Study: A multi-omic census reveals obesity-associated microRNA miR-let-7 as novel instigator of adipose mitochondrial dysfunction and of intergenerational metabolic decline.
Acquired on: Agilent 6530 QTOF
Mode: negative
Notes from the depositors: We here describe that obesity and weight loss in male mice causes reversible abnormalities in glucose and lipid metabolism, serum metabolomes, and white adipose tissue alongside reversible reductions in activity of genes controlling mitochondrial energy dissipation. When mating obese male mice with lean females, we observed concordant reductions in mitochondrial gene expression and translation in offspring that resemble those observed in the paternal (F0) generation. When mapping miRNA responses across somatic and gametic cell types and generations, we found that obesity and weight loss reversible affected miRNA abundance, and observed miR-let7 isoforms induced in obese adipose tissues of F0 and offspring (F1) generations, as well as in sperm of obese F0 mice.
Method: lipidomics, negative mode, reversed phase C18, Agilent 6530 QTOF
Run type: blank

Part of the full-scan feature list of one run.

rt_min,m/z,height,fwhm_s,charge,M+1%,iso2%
1.79,373.008,1.4e3,24,-,-,-
1.79,687.408,9.8e2,9,1,65,-
1.81,240.976,1.0e3,4,-,-,-
1.83,376.098,1.2e3,4,-,-,-
1.83,500.173,1.4e3,106,-,-,-
1.83,482.152,9.2e2,21,-,-,-
1.84,283.031,1.2e3,9,-,-,-
1.84,340.126,9.6e2,4,-,-,-
1.84,225.993,9.2e2,6,-,-,-
1.87,197.050,1.2e3,10,-,-,-
1.88,255.008,1.3e3,4,-,-,-
1.88,181.072,1.2e3,8,-,-,-
1.88,556.327,1.2e3,15,-,-,-
1.88,202.029,1.1e3,2,-,-,-
1.89,146.967,1.3e3,8,-,-,-
1.90,314.978,1.1e3,25,-,-,-
1.90,203.023,9.3e2,16,-,-,-
1.92,223.134,1.4e3,5,-,-,-
1.92,345.068,1.2e3,13,-,-,-
1.92,520.909,9.7e2,20,-,-,-
1.93,221.007,1.3e3,7,-,-,-
1.93,179.052,1.3e3,5,-,-,-
1.93,340.123,1.0e3,29,-,-,-
1.93,422.147,1.2e3,11,-,-,-
1.93,283.034,1.2e3,7,-,-,-
1.94,643.385,1.4e3,6,-,-,-
1.94,311.170,9.7e2,6,-,-,-
1.95,497.290,1.5e3,11,-,-,-
1.96,221.014,1.5e3,3,-,-,-
1.96,475.209,1.2e3,30,-,-,-
1.98,455.106,1.3e3,11,-,-,-
1.98,202.027,1.2e3,9,-,-,-
1.98,277.180,1.2e3,11,-,-,-
1.98,299.200,1.0e3,5,-,-,-
1.98,320.999,9.3e2,14,-,-,-
1.99,155.001,1.7e3,13,-,-,-
1.99,376.100,1.5e3,14,-,-,-
2.01,240.975,1.2e3,8,-,-,-
2.02,241.215,1.6e3,56,-,-,-
2.03,292.025,1.6e3,11,-,-,-
2.03,219.003,1.6e3,6,-,-,-
2.03,629.189,1.2e3,8,-,-,-
2.03,203.026,1.0e3,17,-,-,-
2.03,171.131,9.3e2,17,-,-,-
2.05,157.086,9.4e2,6,-,-,-
2.06,197.048,1.4e3,11,-,-,-
2.06,709.019,1.2e3,49,-,-,-
2.06,180.970,1.0e3,2,-,-,-
2.06,253.136,9.2e2,2,-,-,-
2.07,401.130,1.6e3,11,-,-,-
2.07,239.055,9.3e2,4,-,-,-
2.07,421.258,1.6e3,8,-,-,-
2.07,785.003,9.8e2,95,-,-,-
2.08,221.013,1.5e3,4,-,-,-
2.08,455.100,1.1e3,6,-,-,-
2.09,335.032,1.2e3,4,-,-,-
2.10,234.975,1.7e3,36,-,-,-
2.10,422.145,1.3e3,10,-,-,-
2.11,599.359,1.2e3,9,-,-,-
2.11,396.981,1.0e3,23,-,-,-
2.12,441.001,9.3e2,8,-,-,-
2.12,543.300,1.4e3,6,-,-,-
2.12,180.974,1.0e3,4,-,-,-
2.13,373.009,1.3e3,33,-,-,-
2.14,475.212,1.2e3,13,-,-,-
2.16,676.383,1.1e3,5,-,-,-
2.16,391.199,9.8e2,9,-,-,-
2.17,132.866,1.5e3,24,-,-,-
2.17,195.990,1.2e3,25,-,-,-
2.17,226.977,1.3e3,21,-,-,-
2.17,956.974,1.2e3,58,-,-,-
2.17,482.150,9.6e2,18,-,-,-
2.18,423.144,1.3e3,11,-,-,-
2.19,155.002,1.6e3,7,-,-,-
2.20,423.150,1.5e3,14,-,-,-
2.21,160.972,1.1e3,25,-,-,-
2.22,219.003,1.4e3,6,-,-,-
2.22,300.006,1.4e3,52,-,-,-
2.22,337.221,1.0e3,3,-,-,-
2.22,377.089,9.5e2,10,-,-,-
2.22,983.005,1.1e3,10,-,-,-
2.22,253.136,1.1e3,17,-,-,-
2.22,520.905,9.5e2,19,-,-,-
2.23,154.999,1.5e3,8,-,-,-
2.23,455.106,1.2e3,9,-,-,-
2.24,221.014,1.7e3,4,-,-,-
2.24,382.012,9.2e2,38,-,-,-
2.26,301.001,1.7e3,17,-,-,-
2.26,195.082,1.7e3,5,-,-,-
2.26,240.975,1.2e3,16,-,-,-
2.27,455.102,1.2e3,7,-,-,-
2.27,292.028,1.4e3,10,-,-,-
2.28,219.004,1.4e3,3,-,-,-
2.28,197.050,1.2e3,5,-,-,-
2.28,202.027,1.0e3,3,-,-,-
2.28,305.152,9.1e2,9,-,-,-
2.29,197.046,1.2e3,7,-,-,-
2.29,464.013,9.3e2,21,-,-,-
2.32,277.187,1.3e3,6,-,-,-
2.32,157.082,1.2e3,6,-,-,-
